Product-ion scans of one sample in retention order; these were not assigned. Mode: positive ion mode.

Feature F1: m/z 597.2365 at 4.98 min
Mz = [345.176,470.268,488.184,489.180,535.232,537.223,594.335,595.220,595.349,597.236]
intensity = [3,3,12,4,9,3,3,2,3,100]

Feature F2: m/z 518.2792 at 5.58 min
Mz = [395.223,413.236,414.241,431.245,432.250,447.243,449.258,450.263,465.251,467.267]
intensity = [25,68,19,100,27,13,58,16,15,39]

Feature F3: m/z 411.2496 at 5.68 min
Mz = [95.087,107.084,119.083,120.089,135.079,143.086,313.213,395.305,411.250]
intensity = [2,4,40,2,8,2,2,2,100]

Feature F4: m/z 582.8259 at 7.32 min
Mz = [86.095,256.226,376.694,459.766,482.769,517.280,526.281,526.786,573.818,582.826]
intensity = [15,11,11,7,8,14,36,23,8,100]

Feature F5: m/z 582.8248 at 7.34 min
Mz = [86.095,256.225,459.768,482.767,517.277,517.780,526.282,526.786,527.283,582.824]
intensity = [28,14,10,20,26,10,38,31,12,100]

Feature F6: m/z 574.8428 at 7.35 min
Mz = [86.096,87.099,153.125,256.226,257.226,284.221,368.702,424.225,441.233,572.027]
intensity = [67,15,8,100,11,17,8,10,16,10]

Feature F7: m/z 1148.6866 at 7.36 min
Mz = [582.822,1035.591,1148.683]
intensity = [2,1,100]

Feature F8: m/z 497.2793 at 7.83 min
Mz = [128.953,441.217,442.223,497.281]
intensity = [10,32,14,100]

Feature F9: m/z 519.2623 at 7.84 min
Mz = [251.049,307.105,308.114,363.173,364.171,420.238,519.262]
intensity = [7,5,3,18,5,3,100]

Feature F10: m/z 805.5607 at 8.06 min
Mz = [413.274,431.279,805.561]
intensity = [4,4,100]

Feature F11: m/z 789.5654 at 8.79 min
Mz = [397.271,415.279,789.566]
intensity = [4,3,100]

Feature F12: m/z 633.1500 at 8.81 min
Mz = [223.062,268.994,285.011,299.059,301.062,329.238,355.067,356.066,357.069,633.150]
intensity = [3,2,3,2,4,2,3,2,5,100]

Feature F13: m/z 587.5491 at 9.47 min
Mz = [184.888,242.844,320.870,558.015,586.049,587.549]
intensity = [2,1,1,1,1,100]

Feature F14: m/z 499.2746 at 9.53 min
Mz = [184.888,284.808,286.811,496.484,499.272]
intensity = [11,5,4,4,100]

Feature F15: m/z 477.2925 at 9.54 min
Mz = [147.114,184.886,251.043,253.041,254.045,309.104,310.109,365.170,366.169,461.265]
intensity = [12,14,6,100,25,49,14,32,16,9]

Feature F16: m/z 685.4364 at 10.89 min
Mz = [685.436]
intensity = [100]

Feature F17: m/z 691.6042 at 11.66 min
Mz = [90.975,216.926,226.951,321.239,322.247,416.978,691.601]
intensity = [7,5,11,49,10,5,100]

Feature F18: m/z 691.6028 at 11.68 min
Mz = [90.976,158.964,200.949,216.924,226.950,321.240,322.246,559.522,691.602]
intensity = [6,11,3,6,14,48,12,3,100]

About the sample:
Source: Homo sapiens
Mass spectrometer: maXis
Preparation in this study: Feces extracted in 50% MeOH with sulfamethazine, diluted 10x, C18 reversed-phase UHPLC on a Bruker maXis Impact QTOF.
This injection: method: C18 RP-UHPLC, Bruker maXis Impact; treatment: no buffer; material: feces; extract: 50% methanol; clinical group: HIV infection with opioid and methamphetamine addiction
Title: SEED - HNRC MIBI HIV fecal samples 04042019
Keywords: CMI, SEED, HIV, fecal, Human
Repository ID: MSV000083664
